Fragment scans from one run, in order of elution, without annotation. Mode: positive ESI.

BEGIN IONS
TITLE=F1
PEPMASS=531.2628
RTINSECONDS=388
107.006 5
109.066 5
113.132 5
161.096 7
163.109 5
166.091 5
177.113 5
197.047 5
199.118 5
209.190 7
221.149 5
227.114 6
246.161 7
251.161 5
284.173 5
287.919 5
296.905 5
303.155 6
304.680 5
347.265 5
357.254 5
363.258 5
375.716 5
387.250 5
427.297 5
428.307 9
436.334 5
437.269 6
451.357 13
453.287 6
471.301 11
472.313 6
482.343 6
511.021 6
529.346 51
531.257 100
END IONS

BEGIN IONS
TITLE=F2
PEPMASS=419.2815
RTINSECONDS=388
98.072 32
104.010 35
105.033 30
129.066 35
153.125 30
161.104 38
163.075 100
177.108 30
179.069 33
182.084 27
183.138 29
203.182 23
215.171 32
241.157 56
249.180 30
253.226 36
272.170 30
284.200 30
294.174 29
313.030 29
320.265 38
327.043 29
363.261 35
384.253 29
399.294 23
399.330 32
400.303 33
417.176 26
417.257 39
417.304 33
END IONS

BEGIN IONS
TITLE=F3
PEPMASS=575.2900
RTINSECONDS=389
105.033 2
123.114 2
133.085 2
142.938 3
145.104 2
163.076 4
177.108 2
193.084 2
195.062 3
209.216 2
234.164 2
239.087 5
240.100 2
251.171 2
257.193 2
275.127 2
275.163 2
279.192 2
287.147 2
298.131 2
299.173 2
309.128 2
314.244 2
319.222 2
361.180 3
427.309 2
429.266 2
455.330 5
471.316 3
492.319 2
494.308 3
495.322 3
496.420 3
572.382 3
573.390 6
575.283 100
END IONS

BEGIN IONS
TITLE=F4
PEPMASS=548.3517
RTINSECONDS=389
123.046 4
133.087 10
134.085 6
147.997 4
159.039 4
177.109 9
195.118 5
221.141 5
225.108 5
233.161 4
257.249 7
265.157 4
275.130 4
283.174 10
284.175 4
301.276 7
331.187 5
342.193 4
387.246 5
403.235 6
447.274 6
451.364 90
452.363 21
453.369 10
468.239 6
468.389 100
469.392 41
470.389 11
473.344 12
529.376 11
533.308 4
542.872 6
543.392 6
545.347 16
546.353 11
546.399 19
END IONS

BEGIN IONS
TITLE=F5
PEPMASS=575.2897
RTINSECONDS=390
131.008 1
142.938 5
149.062 1
151.033 1
163.075 1
191.178 1
193.043 1
193.084 1
195.062 3
221.076 2
239.086 3
240.090 1
265.101 2
271.164 2
280.111 1
284.120 1
285.234 1
287.146 2
319.219 2
325.231 1
363.248 1
365.232 1
383.270 1
384.288 1
427.302 1
451.301 1
455.334 6
456.340 2
471.331 3
491.338 1
494.304 3
496.423 3
572.376 1
573.318 1
573.375 1
575.284 100
END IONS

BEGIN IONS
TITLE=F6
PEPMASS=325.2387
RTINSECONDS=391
97.062 1
100.967 1
109.101 1
121.099 1
147.116 2
161.137 2
165.167 2
174.985 1
183.104 2
183.173 1
191.101 2
193.193 1
199.025 3
213.012 2
216.058 2
217.036 2
219.033 3
227.142 1
228.092 1
267.263 2
272.177 2
274.145 2
274.182 2
283.105 2
285.277 8
291.226 1
295.174 1
300.132 1
303.282 3
303.713 1
305.193 2
307.210 2
313.157 2
323.204 2
323.253 8
325.234 100
END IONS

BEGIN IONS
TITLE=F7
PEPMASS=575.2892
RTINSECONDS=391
105.032 2
133.086 2
142.937 4
149.096 2
160.951 2
163.072 2
177.113 2
179.093 2
195.061 3
221.073 2
265.145 3
271.161 2
280.109 2
283.157 2
301.173 3
319.229 2
325.230 3
328.195 2
365.229 2
367.285 2
427.304 2
455.332 4
456.330 2
471.332 4
492.336 2
494.305 5
495.325 2
495.388 5
496.336 2
496.401 4
535.331 2
572.473 2
573.255 2
573.333 2
573.384 2
575.283 100
END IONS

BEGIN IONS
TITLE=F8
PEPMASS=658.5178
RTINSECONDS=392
105.067 3
117.088 4
129.057 3
133.085 4
146.095 3
154.081 4
177.114 5
183.207 3
211.113 4
221.138 4
224.122 3
252.164 3
257.215 3
285.149 3
310.195 4
315.285 4
325.865 3
353.226 3
363.249 3
365.138 8
366.133 4
383.212 3
415.245 4
453.344 4
459.265 3
459.291 8
517.373 5
533.346 3
561.398 29
562.400 10
577.375 5
641.482 29
642.486 14
643.494 3
656.408 3
658.512 100
END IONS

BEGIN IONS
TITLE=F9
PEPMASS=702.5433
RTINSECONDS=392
99.116 5
111.077 5
117.088 4
123.121 4
133.086 11
135.116 4
149.129 4
150.980 4
177.114 4
221.146 6
237.085 4
271.263 5
275.130 5
314.661 5
329.197 5
346.247 4
353.211 5
358.355 4
364.710 4
365.113 4
365.174 5
398.247 4
401.298 4
419.233 4
429.113 4
450.189 4
552.743 4
577.369 4
605.427 8
606.418 5
685.508 16
686.512 15
687.513 5
700.371 6
700.519 4
702.537 100
END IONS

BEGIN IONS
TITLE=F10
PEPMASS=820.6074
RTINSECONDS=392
99.096 3
109.031 3
117.090 3
133.084 6
185.100 3
222.123 3
237.054 4
257.142 3
263.109 3
304.919 3
314.076 4
316.307 3
319.227 3
358.359 3
359.372 4
361.203 3
375.192 3
379.204 3
387.006 3
400.346 3
401.262 3
413.218 3
436.311 5
445.477 3
447.199 5
463.172 4
567.759 4
581.269 3
601.321 3
627.463 3
635.389 4
784.463 3
803.581 6
804.572 5
817.582 4
820.600 100
END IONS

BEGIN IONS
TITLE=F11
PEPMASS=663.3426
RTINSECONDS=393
141.111 2
142.936 1
151.037 1
177.107 2
207.174 1
221.078 2
227.130 1
239.091 3
243.121 2
243.898 1
265.103 2
283.108 2
287.147 3
323.260 1
327.079 1
365.140 2
367.236 1
459.272 1
499.353 2
513.307 1
543.386 16
544.391 6
545.392 2
546.428 1
559.380 4
561.399 2
562.400 3
563.401 2
584.465 1
629.407 2
642.489 1
643.484 2
659.509 4
660.510 6
661.459 1
663.336 100
END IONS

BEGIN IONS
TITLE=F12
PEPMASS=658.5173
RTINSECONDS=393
131.016 2
135.116 3
137.125 2
177.112 4
189.054 3
198.093 3
213.003 2
221.137 3
223.099 2
231.057 2
233.070 4
251.079 3
271.261 4
309.127 3
314.208 2
363.293 2
364.870 2
365.130 5
417.225 2
417.257 3
459.281 5
510.406 3
543.390 12
559.394 4
561.395 100
562.401 43
563.406 7
577.381 7
578.371 4
579.356 3
580.387 2
641.483 18
642.483 10
643.440 4
643.493 4
658.510 68
END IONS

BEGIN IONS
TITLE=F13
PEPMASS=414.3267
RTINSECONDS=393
93.056 4
102.053 5
113.064 4
124.077 5
132.092 5
132.943 4
133.092 4
136.091 5
137.092 4
137.990 4
144.990 4
145.097 7
166.093 5
169.012 5
188.129 100
189.133 20
189.160 5
191.182 4
203.096 5
203.181 6
206.139 17
207.163 5
209.190 7
238.989 4
248.146 5
256.180 4
261.220 4
263.042 4
265.187 4
271.154 4
284.268 5
293.227 5
301.213 4
332.147 5
395.250 4
397.309 4
END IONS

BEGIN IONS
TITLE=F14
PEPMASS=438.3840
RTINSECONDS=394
89.061 7
100.995 6
105.080 5
113.132 5
117.067 5
117.093 6
122.027 5
122.108 5
124.078 6
133.086 25
134.085 8
134.113 6
135.046 7
141.958 5
150.078 5
175.074 5
177.111 18
183.210 9
195.013 5
195.127 5
221.137 13
229.240 5
234.082 5
239.148 59
240.148 7
242.223 5
243.157 5
252.152 5
271.264 11
279.265 5
381.299 6
421.352 100
422.356 38
423.351 6
436.304 15
438.382 6
END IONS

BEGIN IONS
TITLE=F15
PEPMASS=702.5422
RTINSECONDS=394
103.041 4
133.085 7
135.116 4
151.083 4
153.086 4
159.119 4
175.038 4
185.013 4
232.067 4
255.230 4
265.162 8
269.246 4
281.255 4
283.179 4
283.264 5
315.295 8
316.279 4
338.119 4
365.139 8
456.764 4
507.396 5
528.832 4
561.395 4
587.409 10
605.424 88
606.431 44
607.438 6
608.437 5
619.327 4
621.408 5
645.434 4
685.513 26
686.518 6
687.518 4
694.976 4
702.537 100
END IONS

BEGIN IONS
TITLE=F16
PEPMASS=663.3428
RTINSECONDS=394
102.072 2
131.073 2
132.012 2
142.940 2
177.108 2
195.057 2
207.179 2
221.142 3
231.174 2
239.087 2
243.121 2
275.193 2
283.113 3
309.124 2
310.132 2
363.248 2
383.175 2
406.689 2
499.361 3
543.389 24
544.390 9
545.403 2
559.383 2
560.386 2
561.392 3
562.401 3
564.413 2
583.451 4
584.440 2
643.492 2
645.479 2
659.512 5
660.515 6
661.313 2
661.404 2
663.335 100
END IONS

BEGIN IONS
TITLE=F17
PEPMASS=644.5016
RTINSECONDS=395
113.134 2
131.073 2
133.086 10
141.118 2
145.109 2
147.099 2
167.186 2
176.118 2
177.112 6
221.078 2
221.134 3
223.142 3
231.135 2
257.246 5
265.163 3
301.277 5
302.274 3
330.663 2
334.281 2
345.306 2
353.220 3
371.208 2
459.283 9
482.985 3
537.347 2
561.399 30
562.400 12
563.406 3
627.469 22
628.470 11
629.472 4
632.373 2
639.477 2
641.481 5
642.480 5
644.492 100
END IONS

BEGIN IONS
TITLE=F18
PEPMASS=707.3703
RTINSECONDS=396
131.004 2
142.939 4
195.058 4
205.119 2
214.136 2
215.136 2
215.156 2
224.050 2
238.157 2
239.084 3
255.131 2
267.214 2
279.231 2
283.115 3
309.175 2
319.225 2
328.148 2
363.245 2
437.676 2
543.392 3
544.412 2
583.437 2
587.413 28
588.415 9
605.421 9
606.427 9
607.428 10
627.403 2
627.464 3
627.523 2
628.463 4
663.745 2
703.539 5
704.540 5
705.405 2
707.362 100
END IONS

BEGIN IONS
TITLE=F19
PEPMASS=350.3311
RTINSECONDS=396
95.088 11
97.103 8
107.080 10
109.098 10
118.963 8
123.068 12
126.967 9
133.085 23
137.097 8
147.118 8
149.131 8
151.096 100
152.101 19
161.132 8
175.172 9
179.104 8
194.108 9
205.121 9
205.167 8
222.153 9
246.226 8
259.234 8
261.227 9
271.122 9
283.162 8
287.140 8
289.125 10
307.231 9
313.241 9
319.259 8
325.162 9
331.220 8
333.299 43
335.301 8
340.745 8
348.262 13
END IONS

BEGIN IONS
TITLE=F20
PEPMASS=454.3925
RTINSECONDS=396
95.086 7
111.075 7
129.064 7
130.082 7
133.092 6
167.140 6
171.117 6
174.128 7
198.132 8
200.152 6
201.163 6
209.156 6
229.159 7
234.124 7
237.225 6
241.153 6
241.214 6
251.186 6
255.159 11
274.185 6
276.283 6
279.228 9
297.206 6
306.101 7
311.240 6
325.097 12
330.164 7
337.257 6
362.228 8
371.308 7
403.295 7
413.254 9
437.296 10
439.346 7
452.300 7
454.386 100
END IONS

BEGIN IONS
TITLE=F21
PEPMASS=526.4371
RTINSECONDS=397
123.116 7
127.108 4
133.086 12
175.146 6
177.110 14
179.105 4
183.210 5
221.138 11
227.130 6
239.151 5
245.144 5
245.220 5
265.162 5
266.168 4
269.115 4
271.268 6
283.176 4
289.164 4
315.287 10
327.199 30
328.203 12
413.257 4
421.352 4
423.358 4
453.284 6
471.315 5
491.382 4
507.371 6
509.405 100
510.408 47
511.334 4
511.410 7
523.321 5
524.327 4
524.378 5
526.431 86
END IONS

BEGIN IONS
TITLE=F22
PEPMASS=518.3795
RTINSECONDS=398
127.037 31
133.086 59
135.051 34
137.057 31
149.131 30
166.090 69
175.132 30
188.105 33
199.129 39
231.149 41
257.199 37
257.244 33
267.260 31
279.201 31
295.242 37
311.270 39
326.195 31
334.695 34
370.225 31
397.233 34
403.164 31
404.226 31
415.253 36
418.251 36
427.249 34
433.155 100
434.159 59
438.829 33
441.344 36
449.187 33
453.713 34
466.395 37
499.369 34
500.340 46
515.367 87
516.368 47
END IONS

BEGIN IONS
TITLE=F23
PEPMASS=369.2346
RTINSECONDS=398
105.069 44
107.071 100
108.060 35
115.053 47
130.050 38
135.116 49
147.113 40
153.075 40
160.114 42
161.132 35
165.067 65
175.029 51
195.085 35
196.038 45
201.171 44
217.144 38
226.159 42
227.138 36
241.130 53
243.208 36
263.232 35
273.211 44
275.200 36
277.258 40
284.700 36
289.281 25
291.204 42
321.155 29
324.323 73
327.078 36
367.133 25
367.337 53
END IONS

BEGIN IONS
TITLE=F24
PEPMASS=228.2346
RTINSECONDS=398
97.065 6
98.934 5
107.083 5
109.104 8
111.121 6
118.946 5
121.099 14
123.121 6
125.100 7
135.117 4
140.053 5
149.071 5
149.129 5
153.135 6
154.135 5
158.025 5
161.986 5
163.939 5
171.143 5
181.949 18
182.953 5
186.953 8
191.184 9
192.177 5
204.123 6
208.995 6
209.189 4
226.150 6
228.232 100
END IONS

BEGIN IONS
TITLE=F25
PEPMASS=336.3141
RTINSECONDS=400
89.058 5
97.104 5
105.072 6
109.106 5
110.074 6
121.100 5
123.116 5
128.971 5
133.087 29
134.092 12
136.995 5
151.096 100
152.101 4
167.171 5
168.996 6
169.195 11
207.217 5
213.224 6
217.161 5
235.053 5
237.176 7
256.212 5
257.250 5
263.161 7
275.206 5
301.216 6
313.168 5
319.146 5
319.286 64
320.289 14
334.237 6
END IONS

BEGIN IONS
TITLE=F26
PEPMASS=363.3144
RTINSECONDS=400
93.069 8
99.122 11
107.067 12
109.093 7
125.061 8
127.149 14
130.071 9
133.085 47
134.095 9
135.102 8
137.095 10
144.062 8
164.076 18
177.114 17
195.121 50
196.127 8
203.181 8
216.032 8
219.096 7
224.136 11
233.073 7
235.123 8
241.206 8
257.247 9
269.194 8
269.290 7
270.308 7
275.266 7
283.182 9
342.241 9
347.265 13
348.366 9
360.359 28
361.231 13
361.279 8
361.364 100
END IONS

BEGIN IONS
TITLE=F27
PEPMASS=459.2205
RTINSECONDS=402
92.029 5
93.069 6
107.086 5
115.081 6
119.085 7
124.054 5
127.146 5
131.086 5
135.044 100
136.042 12
145.097 6
149.130 5
151.110 5
158.109 6
161.097 46
163.066 5
165.134 5
177.111 6
196.122 5
203.173 5
212.122 6
217.157 6
223.043 5
264.168 5
265.168 5
265.219 5
281.120 8
283.296 7
307.171 7
308.183 7
311.258 5
377.325 6
399.289 6
428.265 6
445.044 5
456.321 8
END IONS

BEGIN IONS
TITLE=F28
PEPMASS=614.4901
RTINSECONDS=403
107.084 3
115.075 3
126.102 3
133.086 7
175.111 3
177.111 7
182.136 3
183.020 3
184.219 3
221.134 3
237.158 3
242.135 3
249.180 4
265.166 4
271.261 3
299.139 3
303.200 3
310.193 3
315.292 7
316.287 5
318.215 4
331.108 4
354.223 3
357.712 3
397.247 4
415.254 7
416.261 5
509.373 3
596.975 4
597.455 33
598.458 17
599.463 5
609.368 3
612.456 5
612.513 4
614.484 100
END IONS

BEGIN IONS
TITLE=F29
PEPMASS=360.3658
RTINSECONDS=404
91.055 4
92.063 4
95.086 5
99.076 4
105.033 7
105.073 3
106.038 4
111.119 4
113.060 4
113.098 7
121.100 3
135.077 4
139.111 3
143.986 4
145.097 4
147.118 4
148.123 3
153.125 3
159.024 3
163.075 14
164.078 9
173.130 3
175.108 3
177.169 4
185.116 3
186.162 4
215.089 3
266.256 4
268.299 3
271.151 3
281.243 3
283.263 4
301.250 6
305.249 4
342.235 5
360.361 100
END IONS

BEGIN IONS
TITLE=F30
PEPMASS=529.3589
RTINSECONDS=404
118.078 11
133.087 29
144.109 11
177.114 14
183.209 21
209.087 13
221.142 23
239.141 14
255.234 48
256.238 14
287.194 19
296.145 11
301.177 11
309.194 17
310.174 22
313.213 12
315.289 18
327.200 85
328.204 27
355.228 14
364.215 13
365.200 11
370.247 11
387.250 22
413.267 29
421.357 11
431.291 12
453.293 26
465.374 13
471.310 17
509.407 100
510.408 93
511.394 21
526.429 91
527.339 41
527.434 73
END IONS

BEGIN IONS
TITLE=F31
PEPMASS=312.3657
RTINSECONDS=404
95.083 1
97.100 1
101.097 1
105.033 1
109.101 1
111.119 1
113.089 1
118.075 1
121.101 1
122.102 1
123.079 1
125.128 1
127.111 1
129.089 1
135.044 1
135.113 1
136.042 1
137.132 1
138.133 1
149.060 1
149.134 1
150.063 1
150.134 1
161.095 1
168.111 1
177.161 1
197.184 1
199.146 1
215.177 1
219.207 1
237.223 2
251.237 1
265.255 1
279.192 1
310.135 1
312.363 100
END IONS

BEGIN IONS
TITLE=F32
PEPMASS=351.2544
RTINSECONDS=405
107.070 1
113.132 1
127.147 1
131.004 1
133.083 2
134.091 2
149.105 2
151.096 12
152.099 1
183.210 1
201.162 2
204.189 2
205.196 1
213.175 1
231.141 2
261.229 2
273.060 1
277.215 2
293.181 1
294.182 2
303.224 1
311.194 2
311.253 1
312.096 1
312.199 3
313.238 1
323.737 2
329.191 1
331.206 1
333.296 5
334.304 2
335.306 1
348.744 7
349.176 1
349.748 1
351.250 100
END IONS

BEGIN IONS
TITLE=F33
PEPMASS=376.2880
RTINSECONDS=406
94.067 5
105.072 5
107.088 8
108.080 4
110.067 4
114.968 4
121.061 4
122.100 5
123.116 5
133.083 9
135.079 5
148.080 5
151.092 7
152.992 5
165.129 5
167.140 4
171.174 5
177.093 4
177.113 8
179.144 5
195.124 25
196.100 4
196.136 5
230.132 5
237.232 5
261.191 4
297.261 5
299.252 5
312.257 5
315.289 5
333.143 6
335.150 5
357.277 6
358.300 5
374.299 5
376.286 100
END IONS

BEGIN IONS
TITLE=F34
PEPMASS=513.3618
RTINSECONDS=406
105.034 25
123.043 6
177.091 100
178.092 6
293.180 2
311.197 3
329.203 2
348.240 19
348.745 8
349.251 5
377.195 20
378.204 2
397.272 4
455.312 2
493.348 2
511.331 2
513.355 46
END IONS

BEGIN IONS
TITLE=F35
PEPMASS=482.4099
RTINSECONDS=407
99.045 6
111.079 6
125.094 5
133.087 13
134.089 6
153.128 6
177.110 15
183.209 5
221.137 6
223.205 13
239.155 11
241.214 7
251.104 4
255.235 6
271.263 9
283.175 71
283.229 4
284.176 14
315.285 9
316.294 10
375.209 4
399.308 43
400.308 36
401.310 11
402.314 7
415.314 5
421.356 5
446.224 5
447.342 4
465.378 100
466.380 25
466.439 5
467.383 7
468.386 5
480.401 14
482.409 43
END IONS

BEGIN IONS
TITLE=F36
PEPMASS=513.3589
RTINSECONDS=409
91.055 4
105.035 3
124.120 4
131.070 6
135.968 4
139.111 4
143.085 4
143.104 4
149.131 3
158.102 3
169.079 3
171.026 4
177.090 8
178.094 3
193.057 3
227.133 4
227.201 5
228.201 3
243.129 5
245.160 4
253.220 3
255.224 4
269.073 3
285.250 4
328.206 6
397.267 11
398.267 6
414.773 4
439.281 3
453.333 5
455.312 5
465.803 4
495.403 4
511.340 16
511.817 3
513.354 100
END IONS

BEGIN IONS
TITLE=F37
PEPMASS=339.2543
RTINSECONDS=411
116.981 5
123.112 4
125.128 3
127.057 4
131.000 4
150.992 4
165.042 4
196.022 3
197.008 4
217.035 8
217.196 4
225.048 4
225.135 4
261.165 4
292.199 4
297.141 3
299.149 4
316.151 4
317.191 4
319.183 4
336.735 4
337.103 24
337.247 3
339.250 100
END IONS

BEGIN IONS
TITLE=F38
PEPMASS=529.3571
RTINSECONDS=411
111.086 12
119.088 12
123.040 19
125.095 25
133.083 26
165.094 12
177.112 29
190.170 12
247.129 18
277.145 13
288.193 16
289.171 14
315.287 22
317.209 18
325.215 16
327.199 100
328.201 36
343.223 14
345.204 20
355.248 20
370.245 22
371.259 33
387.239 20
397.273 19
398.260 20
439.291 12
445.290 12
453.297 13
509.404 39
510.409 38
511.407 17
512.343 13
526.428 51
527.336 41
527.391 39
527.427 35
END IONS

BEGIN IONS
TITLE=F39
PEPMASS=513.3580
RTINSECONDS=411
91.053 4
95.084 3
109.100 3
112.988 6
143.012 3
151.109 3
152.155 4
178.118 6
219.096 3
223.204 8
234.112 3
241.212 6
253.096 3
291.207 3
329.211 5
343.168 3
356.270 3
359.256 3
371.257 4
381.270 5
397.272 10
398.278 7
425.310 4
438.151 3
439.283 3
441.282 3
454.312 5
455.313 14
456.309 4
474.316 3
481.324 5
497.308 3
497.352 3
501.800 3
511.339 13
513.354 100
END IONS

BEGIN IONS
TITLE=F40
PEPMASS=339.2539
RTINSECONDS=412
109.102 6
112.984 6
151.114 7
157.099 6
195.110 6
196.023 13
201.025 6
207.211 6
214.024 10
215.133 9
215.994 6
217.034 10
219.034 7
223.108 6
235.123 14
239.155 6
245.107 7
245.219 7
250.235 7
279.152 7
288.101 6
293.243 13
297.168 16
299.111 8
307.260 5
315.183 11
319.717 7
322.250 6
337.105 35
337.242 12
339.252 100
END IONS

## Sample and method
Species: Homo sapiens
Mass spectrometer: maXis
Sample: material: skin swab
Title: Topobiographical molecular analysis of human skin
